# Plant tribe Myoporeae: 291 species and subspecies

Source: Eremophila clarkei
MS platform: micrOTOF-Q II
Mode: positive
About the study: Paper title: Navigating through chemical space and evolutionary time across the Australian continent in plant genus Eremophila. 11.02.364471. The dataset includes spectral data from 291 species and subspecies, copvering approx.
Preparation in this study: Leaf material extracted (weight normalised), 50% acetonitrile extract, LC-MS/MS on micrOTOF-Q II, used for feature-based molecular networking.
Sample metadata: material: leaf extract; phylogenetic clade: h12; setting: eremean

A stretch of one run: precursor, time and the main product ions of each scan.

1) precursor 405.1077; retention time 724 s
329.067 | 4
341.066 | 5
343.049 | 3
344.088 | 7
345.089 | 3
347.076 | 17
348.079 | 4
357.060 | 17
358.065 | 5
359.074 | 5
360.080 | 3
361.089 | 5
372.085 | 35
373.088 | 14
375.070 | 57
376.077 | 12
389.085 | 43
390.095 | 100
391.094 | 20

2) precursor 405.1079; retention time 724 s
329.065 | 5
341.065 | 4
344.090 | 6
345.058 | 2
347.078 | 16
357.062 | 19
358.061 | 4
359.071 | 4
360.081 | 4
361.096 | 4
371.077 | 2
372.084 | 34
373.088 | 12
374.090 | 2
375.071 | 53
376.073 | 9
389.086 | 42
390.093 | 100
391.096 | 18
392.101 | 2

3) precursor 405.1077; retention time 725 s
299.057 | 3
329.064 | 6
341.064 | 6
343.042 | 4
344.089 | 7
345.063 | 3
347.074 | 20
348.077 | 3
357.061 | 17
358.064 | 4
359.073 | 4
360.084 | 3
361.088 | 5
372.083 | 35
373.089 | 13
374.091 | 3
375.071 | 56
376.077 | 10
389.086 | 37
390.094 | 100
391.098 | 19
392.096 | 5

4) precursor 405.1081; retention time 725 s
329.064 | 5
341.066 | 4
344.090 | 8
345.076 | 3
347.078 | 16
348.081 | 4
357.061 | 18
358.069 | 3
359.075 | 3
360.081 | 4
361.085 | 5
372.083 | 37
373.087 | 9
374.091 | 4
375.071 | 63
376.077 | 12
389.084 | 47
390.093 | 100
391.098 | 19
392.098 | 3

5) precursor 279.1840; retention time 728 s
79.054 | 26
81.070 | 91
85.063 | 30
93.070 | 63
95.086 | 71
97.065 | 30
105.072 | 52
107.086 | 81
109.065 | 42
109.103 | 51
119.086 | 81
121.101 | 58
123.082 | 21
123.117 | 23
131.087 | 21
133.101 | 53
135.083 | 24
135.115 | 66
137.097 | 36
145.101 | 66
147.118 | 42
149.094 | 19
149.135 | 25
151.110 | 33
159.118 | 100
161.131 | 34
163.109 | 26
173.134 | 49
177.127 | 32
183.117 | 19
187.113 | 18
215.179 | 91
216.184 | 19
217.156 | 18
225.164 | 22
243.172 | 26

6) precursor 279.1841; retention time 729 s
69.069 | 16
79.052 | 21
81.069 | 100
85.065 | 16
93.069 | 42
95.086 | 71
97.065 | 24
105.070 | 55
107.086 | 48
109.063 | 21
109.100 | 35
119.085 | 54
121.065 | 17
121.101 | 37
123.081 | 19
123.116 | 23
133.100 | 34
135.079 | 29
135.117 | 32
145.102 | 40
147.116 | 33
149.095 | 17
151.110 | 29
157.100 | 16
159.117 | 76
161.133 | 30
163.109 | 18
173.132 | 26
177.128 | 22
183.117 | 17
187.111 | 18
199.148 | 22
201.160 | 19
215.178 | 60
217.160 | 18
243.177 | 22

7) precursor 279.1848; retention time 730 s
67.056 | 18
81.071 | 100
85.063 | 19
93.070 | 39
95.085 | 63
97.068 | 20
105.069 | 49
107.086 | 67
109.063 | 30
109.102 | 35
111.080 | 18
119.089 | 34
121.063 | 25
121.102 | 27
123.078 | 24
127.074 | 17
133.103 | 36
135.078 | 23
135.118 | 27
137.095 | 21
145.101 | 66
147.117 | 42
149.098 | 17
149.133 | 17
151.112 | 27
159.116 | 91
161.095 | 25
161.131 | 32
163.112 | 20
173.132 | 28
177.125 | 25
187.109 | 26
189.160 | 32
199.147 | 40
215.178 | 52
217.157 | 52

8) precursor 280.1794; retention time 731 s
67.054 | 21
69.068 | 19
79.053 | 18
81.070 | 63
85.064 | 17
93.069 | 41
95.087 | 70
97.066 | 20
105.070 | 48
107.088 | 44
109.066 | 30
109.102 | 45
111.080 | 22
119.085 | 53
121.100 | 45
123.080 | 19
131.085 | 22
133.103 | 31
135.079 | 26
135.117 | 30
137.096 | 18
145.100 | 67
147.118 | 48
149.094 | 27
149.131 | 18
151.111 | 21
159.118 | 82
161.095 | 43
161.133 | 40
163.109 | 21
173.133 | 28
189.164 | 50
199.153 | 31
215.179 | 36
217.160 | 100
245.153 | 19

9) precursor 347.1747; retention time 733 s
85.028 | 33
95.084 | 17
105.070 | 4
107.085 | 6
113.024 | 100
114.026 | 5
119.084 | 4
121.063 | 10
123.044 | 6
123.081 | 4
135.078 | 11
137.059 | 29
145.101 | 6
151.076 | 64
152.084 | 5
159.119 | 6
161.093 | 7
163.074 | 4
175.075 | 3
175.104 | 9
177.087 | 6
177.122 | 4
189.093 | 7
199.115 | 4
201.125 | 9
215.144 | 7
217.120 | 10
217.158 | 33
218.163 | 5
219.143 | 5
227.151 | 6
229.118 | 3
283.162 | 4
285.150 | 4
295.177 | 4
329.179 | 5

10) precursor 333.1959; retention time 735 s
81.069 | 57
85.030 | 69
93.069 | 55
95.086 | 73
105.071 | 76
107.087 | 94
109.064 | 34
109.100 | 41
113.024 | 74
119.086 | 84
121.100 | 84
131.086 | 34
133.100 | 90
135.080 | 74
137.059 | 100
145.100 | 67
147.117 | 61
157.099 | 74
159.115 | 46
161.097 | 31
161.131 | 54
163.075 | 34
169.101 | 36
171.079 | 30
175.113 | 42
185.095 | 46
187.147 | 81
205.159 | 87
209.132 | 31
211.147 | 30
213.127 | 39
227.149 | 57
229.158 | 61
269.190 | 47
279.173 | 46
297.189 | 55

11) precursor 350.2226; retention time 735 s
81.073 | 30
85.029 | 39
95.086 | 60
105.071 | 26
107.086 | 52
109.063 | 29
109.099 | 36
113.024 | 79
119.083 | 64
121.101 | 38
133.101 | 48
135.079 | 59
137.058 | 82
145.100 | 38
147.115 | 38
157.098 | 48
159.115 | 44
161.095 | 26
161.131 | 50
173.097 | 26
175.111 | 79
185.094 | 33
187.149 | 70
203.179 | 31
205.160 | 100
211.149 | 41
213.126 | 39
227.145 | 59
229.160 | 56
230.154 | 26
243.133 | 26
269.189 | 59
279.173 | 49
297.183 | 99
298.186 | 37
315.195 | 55

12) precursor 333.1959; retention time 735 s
81.069 | 55
85.029 | 63
93.070 | 40
95.085 | 59
105.070 | 57
107.085 | 74
109.064 | 35
109.101 | 44
113.023 | 87
119.086 | 71
121.100 | 70
133.101 | 64
135.079 | 85
137.060 | 83
145.101 | 64
147.117 | 47
157.101 | 44
159.115 | 40
161.095 | 29
161.130 | 40
169.099 | 30
171.078 | 32
173.095 | 31
175.111 | 58
185.097 | 44
185.129 | 27
187.148 | 100
197.131 | 29
205.158 | 76
211.152 | 31
213.126 | 29
227.140 | 39
229.159 | 47
269.190 | 35
279.176 | 30
297.182 | 49

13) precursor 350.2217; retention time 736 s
81.069 | 37
85.028 | 34
95.087 | 41
105.070 | 38
107.085 | 39
109.101 | 28
113.023 | 84
119.086 | 50
121.101 | 44
133.104 | 23
135.079 | 32
137.061 | 82
145.102 | 33
147.115 | 34
157.101 | 50
159.116 | 25
161.097 | 27
161.131 | 38
175.109 | 54
177.125 | 31
185.095 | 30
187.148 | 71
197.128 | 23
201.164 | 24
203.179 | 28
205.157 | 76
211.147 | 38
213.124 | 27
227.143 | 74
229.160 | 54
237.126 | 23
269.189 | 67
279.175 | 55
297.186 | 100
298.186 | 27
315.197 | 64

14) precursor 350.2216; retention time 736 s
81.069 | 25
85.027 | 29
95.086 | 47
105.070 | 29
107.086 | 30
109.064 | 19
109.100 | 26
113.024 | 65
119.086 | 36
121.101 | 19
133.101 | 30
135.081 | 26
137.061 | 55
145.100 | 28
147.117 | 39
157.102 | 29
159.116 | 25
161.131 | 35
175.113 | 38
177.160 | 17
185.095 | 23
187.149 | 62
203.181 | 22
205.158 | 64
211.147 | 23
213.127 | 19
225.128 | 17
227.144 | 38
229.157 | 37
243.140 | 20
251.181 | 19
269.187 | 45
279.173 | 40
297.184 | 100
298.191 | 26
315.194 | 49

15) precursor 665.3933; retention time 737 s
175.114 | 2
187.148 | 2
203.183 | 3
205.161 | 4
213.127 | 3
227.144 | 5
229.159 | 6
269.190 | 6
279.175 | 5
287.202 | 5
297.184 | 43
298.189 | 11
315.195 | 100
316.199 | 22
317.205 | 3
333.206 | 86
334.211 | 22
335.213 | 3

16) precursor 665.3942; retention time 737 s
187.149 | 2
203.179 | 5
205.157 | 5
211.149 | 2
227.141 | 6
229.159 | 5
269.189 | 6
279.175 | 5
287.201 | 5
297.185 | 46
298.188 | 9
315.196 | 100
316.197 | 23
317.204 | 3
333.206 | 98
334.210 | 22
335.211 | 2

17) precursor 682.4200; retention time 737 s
297.186 | 3
315.196 | 13
316.196 | 3
317.204 | 2
333.205 | 100
334.210 | 23
335.214 | 3
350.233 | 15
351.239 | 4

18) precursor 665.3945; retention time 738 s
187.147 | 2
203.180 | 4
205.159 | 4
227.143 | 5
229.158 | 5
269.192 | 6
279.173 | 5
287.198 | 3
297.184 | 41
298.189 | 9
315.196 | 94
316.197 | 21
317.203 | 2
333.206 | 100
334.208 | 23
335.216 | 2

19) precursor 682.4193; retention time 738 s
297.185 | 2
299.204 | 3
315.195 | 13
317.212 | 3
333.206 | 100
334.209 | 19
350.233 | 17
351.234 | 3

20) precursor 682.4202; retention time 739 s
299.201 | 4
315.197 | 12
316.197 | 2
317.211 | 3
333.206 | 100
334.209 | 20
335.213 | 3
350.232 | 20
351.234 | 4

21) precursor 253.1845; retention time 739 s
169.101 | 100
170.104 | 15
183.113 | 3
197.129 | 4
211.149 | 40
212.153 | 8

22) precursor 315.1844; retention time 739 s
81.070 | 42
85.029 | 11
93.069 | 17
95.086 | 21
105.070 | 19
107.090 | 9
109.103 | 13
113.021 | 9
119.084 | 32
121.100 | 22
131.084 | 11
133.100 | 23
137.060 | 26
143.086 | 11
145.101 | 25
147.115 | 13
157.101 | 24
159.117 | 62
169.100 | 73
171.115 | 24
183.116 | 10
187.148 | 11
189.163 | 67
195.118 | 10
197.131 | 13
211.148 | 100
212.155 | 10
213.163 | 97
214.170 | 11
221.135 | 18
223.147 | 33
225.128 | 10
225.159 | 10
253.192 | 20
263.181 | 30
281.188 | 15

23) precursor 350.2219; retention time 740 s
81.069 | 20
95.085 | 17
97.029 | 14
105.069 | 22
107.085 | 20
109.101 | 15
113.023 | 46
119.084 | 21
121.100 | 15
133.100 | 15
137.060 | 30
145.100 | 20
147.117 | 35
149.133 | 13
159.116 | 22
161.133 | 21
175.110 | 17
187.147 | 22
189.166 | 25
193.087 | 58
197.132 | 14
203.175 | 22
205.157 | 20
211.148 | 17
213.160 | 18
225.127 | 33
226.133 | 13
227.142 | 16
243.139 | 38
261.154 | 16
269.190 | 23
279.173 | 18
297.185 | 100
298.189 | 16
315.195 | 90
316.199 | 17

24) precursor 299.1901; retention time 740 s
81.070 | 17
91.052 | 17
93.069 | 23
95.085 | 24
105.068 | 33
107.085 | 24
119.085 | 37
121.101 | 22
131.085 | 21
143.088 | 21
145.102 | 48
155.086 | 24
157.100 | 50
158.109 | 14
159.116 | 92
160.123 | 17
169.105 | 49
171.115 | 29
172.124 | 20
173.134 | 21
183.116 | 25
185.129 | 15
197.129 | 40
199.146 | 30
207.120 | 21
211.146 | 72
213.164 | 100
214.169 | 36
221.161 | 14
223.148 | 61
224.144 | 22
225.123 | 21
225.160 | 21
253.187 | 21
263.182 | 23
281.195 | 13

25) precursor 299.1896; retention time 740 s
81.068 | 22
93.070 | 20
95.085 | 23
105.070 | 35
107.084 | 18
109.102 | 17
119.086 | 31
121.101 | 26
131.087 | 29
143.084 | 16
145.101 | 75
155.084 | 20
157.100 | 69
158.106 | 14
159.116 | 100
161.132 | 17
169.101 | 72
170.106 | 20
171.117 | 35
173.137 | 13
183.118 | 30
185.132 | 13
197.131 | 46
199.150 | 28
207.120 | 18
208.120 | 13
209.131 | 17
211.146 | 70
212.152 | 17
213.165 | 85
214.171 | 55
223.146 | 84
225.126 | 21
225.161 | 23
253.193 | 19
263.179 | 33

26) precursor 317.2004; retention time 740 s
81.069 | 38
93.069 | 14
95.086 | 18
105.070 | 17
107.086 | 10
119.086 | 23
121.101 | 23
131.088 | 9
133.101 | 16
137.060 | 16
143.085 | 13
145.101 | 22
147.116 | 8
157.101 | 27
159.117 | 57
169.101 | 70
170.105 | 11
171.117 | 16
173.129 | 8
183.118 | 8
189.164 | 68
190.168 | 9
197.133 | 11
207.115 | 14
211.148 | 99
212.151 | 21
213.164 | 100
214.167 | 30
221.132 | 21
223.148 | 37
225.125 | 11
253.196 | 17
263.179 | 29
264.184 | 8
281.188 | 14
299.201 | 9

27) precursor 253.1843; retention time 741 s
169.101 | 100
170.106 | 12
183.113 | 4
197.126 | 2
211.148 | 45
212.149 | 7

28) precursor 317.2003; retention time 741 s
81.070 | 40
93.070 | 15
95.086 | 15
105.070 | 16
107.086 | 11
119.085 | 28
121.101 | 23
133.101 | 16
137.061 | 19
145.101 | 18
147.116 | 11
155.084 | 9
157.100 | 25
159.117 | 52
160.119 | 11
169.101 | 68
170.107 | 9
171.119 | 16
173.132 | 8
183.119 | 11
187.149 | 9
189.164 | 63
190.167 | 9
195.115 | 8
197.133 | 14
207.116 | 14
211.149 | 99
212.151 | 18
213.164 | 100
214.170 | 24
221.132 | 21
223.147 | 32
225.130 | 10
253.195 | 16
263.179 | 28
281.189 | 16

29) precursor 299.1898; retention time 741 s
105.070 | 34
107.086 | 14
119.083 | 30
121.101 | 24
131.086 | 16
133.101 | 18
143.088 | 17
145.103 | 58
147.115 | 17
157.102 | 65
159.116 | 100
169.101 | 79
170.106 | 23
171.113 | 52
172.121 | 20
173.127 | 17
183.119 | 33
185.134 | 15
197.132 | 42
199.151 | 26
207.117 | 17
209.132 | 17
210.140 | 15
211.147 | 60
212.149 | 17
213.162 | 83
214.169 | 53
221.131 | 28
223.149 | 64
225.130 | 30
225.158 | 33
239.144 | 20
253.191 | 30
263.177 | 27
264.191 | 18
281.189 | 19

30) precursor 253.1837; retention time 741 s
169.101 | 100
170.104 | 14
183.120 | 2
211.148 | 44
211.217 | 2
212.153 | 8

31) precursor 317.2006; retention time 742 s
81.070 | 46
93.069 | 14
95.086 | 19
105.071 | 16
107.085 | 15
113.023 | 11
119.085 | 34
121.101 | 31
133.100 | 19
137.059 | 32
145.100 | 30
147.116 | 14
157.101 | 29
159.117 | 67
160.120 | 10
161.131 | 11
169.102 | 74
170.105 | 11
171.114 | 15
183.116 | 12
187.146 | 11
189.164 | 74
190.169 | 11
197.132 | 17
207.117 | 18
211.148 | 100
212.152 | 16
213.164 | 91
214.167 | 23
221.133 | 27
223.148 | 31
225.130 | 21
253.194 | 26
263.180 | 35
281.191 | 20
299.203 | 10

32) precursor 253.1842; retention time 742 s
155.083 | 4
169.101 | 100
170.104 | 17
183.120 | 4
197.129 | 3
211.150 | 48
212.152 | 7

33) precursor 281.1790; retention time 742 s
71.048 | 7
155.087 | 16
156.086 | 10
157.101 | 7
169.101 | 85
170.103 | 11
173.126 | 7
180.093 | 9
181.102 | 19
182.104 | 12
183.120 | 20
192.089 | 7
193.096 | 7
195.076 | 10
195.116 | 12
197.136 | 23
198.142 | 11
206.102 | 16
207.118 | 56
208.128 | 12
209.100 | 13
209.135 | 18
210.109 | 13
211.146 | 47
212.140 | 7
221.132 | 73
222.134 | 16
223.149 | 39
224.153 | 12
225.128 | 100
226.135 | 23
239.140 | 11
248.158 | 9
253.192 | 42
263.183 | 49
266.170 | 9

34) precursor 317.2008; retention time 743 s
81.070 | 71
93.070 | 16
95.086 | 25
105.070 | 28
107.085 | 18
109.101 | 15
113.023 | 20
119.085 | 48
121.101 | 30
133.101 | 24
137.060 | 68
145.101 | 45
147.116 | 19
157.101 | 34
159.117 | 84
161.132 | 16
169.101 | 82
170.104 | 15
171.116 | 13
183.119 | 18
187.148 | 17
189.164 | 96
197.133 | 26
207.117 | 22
211.148 | 100
212.152 | 23
213.164 | 60
221.132 | 38
223.148 | 40
225.127 | 52
239.144 | 16
253.194 | 47
263.180 | 43
264.183 | 14
281.189 | 26
299.203 | 16

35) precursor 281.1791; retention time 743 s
71.050 | 5
155.087 | 6
157.104 | 7
169.103 | 53
170.112 | 8
181.096 | 16
182.107 | 5
183.117 | 14
194.103 | 6
195.118 | 8
197.102 | 10
197.136 | 21
206.108 | 8
207.115 | 37
208.120 | 11
209.104 | 9
209.138 | 8
210.102 | 11
210.138 | 6
211.106 | 13
211.150 | 23
219.115 | 5
221.132 | 47
222.137 | 8
222.170 | 5
223.152 | 23
224.123 | 8
224.153 | 8
225.128 | 100
226.129 | 19
233.135 | 6
239.143 | 7
248.155 | 13
253.191 | 19
263.179 | 31
266.166 | 13

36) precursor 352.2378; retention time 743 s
81.069 | 26
95.086 | 11
105.070 | 6
107.085 | 7
109.101 | 6
119.086 | 20
121.101 | 9
133.100 | 11
137.059 | 47
145.100 | 18
147.117 | 8
149.132 | 7
155.069 | 11
157.099 | 8
159.117 | 31
161.131 | 9
169.101 | 11
187.147 | 13
189.163 | 100
190.167 | 10
193.086 | 6
197.133 | 6
211.147 | 28
212.149 | 8
221.135 | 7
223.149 | 10
225.129 | 27
243.142 | 8
253.195 | 26
263.180 | 23
271.207 | 6
281.187 | 24
282.195 | 6
297.188 | 7
299.203 | 17
315.194 | 9

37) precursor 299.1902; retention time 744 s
81.070 | 32
93.069 | 24
95.086 | 26
105.070 | 25
107.087 | 21
119.085 | 37
121.100 | 20
131.084 | 24
137.059 | 28
145.100 | 85
157.101 | 50
159.117 | 100
160.119 | 20
169.102 | 73
170.105 | 18
171.115 | 25
183.116 | 37
185.130 | 23
187.147 | 16
197.133 | 43
198.136 | 16
199.145 | 20
201.161 | 23
207.117 | 22
211.148 | 71
213.165 | 20
221.133 | 48
223.147 | 46
225.128 | 53
225.160 | 33
239.144 | 48
243.172 | 28
253.196 | 75
254.197 | 18
263.181 | 43
281.190 | 22

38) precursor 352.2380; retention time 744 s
81.070 | 33
95.085 | 12
105.069 | 11
107.085 | 7
109.101 | 6
113.023 | 9
119.085 | 24
121.101 | 9
133.101 | 11
137.060 | 55
138.063 | 6
145.102 | 13
147.116 | 6
149.134 | 7
155.071 | 13
157.100 | 7
159.117 | 29
161.133 | 10
169.101 | 12
187.149 | 18
189.164 | 100
190.167 | 17
197.131 | 8
211.149 | 34
221.136 | 6
223.148 | 13
225.128 | 31
239.144 | 7
243.171 | 7
253.195 | 26
254.199 | 6
263.178 | 32
264.182 | 8
281.189 | 30
282.193 | 7
299.199 | 26

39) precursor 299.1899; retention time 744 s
81.069 | 31
95.085 | 20
105.069 | 30
107.085 | 14
109.101 | 15
119.085 | 38
121.101 | 18
131.086 | 27
137.059 | 27
143.085 | 16
145.101 | 78
157.102 | 32
159.116 | 100
160.120 | 16
169.101 | 93
171.116 | 19
173.132 | 15
183.117 | 38
185.129 | 15
187.147 | 15
197.133 | 42
201.162 | 18
207.117 | 24
210.105 | 16
211.146 | 63
213.161 | 16
221.134 | 40
223.148 | 55
225.129 | 49
225.161 | 42
239.143 | 41
243.175 | 20
253.195 | 77
254.197 | 16
263.180 | 39
281.190 | 22

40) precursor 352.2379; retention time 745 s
81.070 | 30
95.085 | 11
105.069 | 8
107.085 | 8
109.101 | 6
113.024 | 7
119.085 | 21
121.101 | 11
133.100 | 9
137.060 | 58
145.101 | 12
147.116 | 8
149.132 | 8
155.070 | 11
157.102 | 8
159.116 | 31
161.133 | 9
169.101 | 11
183.116 | 7
187.148 | 15
189.164 | 100
190.168 | 17
197.134 | 8
201.165 | 7
211.149 | 28
221.132 | 11
223.147 | 11
225.128 | 30
243.174 | 7
253.195 | 26
254.196 | 8
263.179 | 32
271.212 | 8
281.187 | 24
282.194 | 8
299.202 | 20
